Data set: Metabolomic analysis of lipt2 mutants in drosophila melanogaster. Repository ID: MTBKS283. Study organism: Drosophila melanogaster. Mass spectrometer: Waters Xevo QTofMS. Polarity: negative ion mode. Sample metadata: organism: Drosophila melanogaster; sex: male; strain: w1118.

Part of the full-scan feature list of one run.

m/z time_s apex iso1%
240.972 197 1.4e1 -
158.981 199 4.1e0 -
142.973 199 1.5e1 -
96.967 199 6.1e0 -
128.956 199 5.1e0 -
142.023 203 1.1e1 -
89.030 203 4.5e0 -
168.847 205 3.0e0 -
128.963 206 7.4e0 -
242.972 206 7.1e0 -
78.955 206 3.0e0 -
90.997 206 3.0e0 -
118.919 208 1.4e1 -
96.969 208 7.1e0 -
70.945 208 2.0e0 -
89.025 209 9.1e0 -
125.040 211 3.0e0 -
124.008 211 2.0e0 -
240.970 212 1.5e1 -
242.967 213 8.1e0 -
188.969 213 9.9e0 -
87.049 216 4.1e0 -
145.045 217 3.0e0 -
89.023 219 6.1e0 -
299.004 220 4.1e0 -
105.021 223 3.0e0 -
125.041 224 4.1e0 -
96.965 225 1.1e1 -
116.929 225 5.1e0 -
60.019 225 5.1e0 -
242.969 226 6.1e0 -
132.866 226 2.4e0 -
89.019 227 4.1e0 -
103.037 227 3.0e0 -
158.993 227 5.1e0 -
73.031 228 3.0e0 -
117.056 229 4.1e0 -
99.048 229 2.0e0 -
240.974 229 1.2e1 -
142.023 229 9.1e0 -
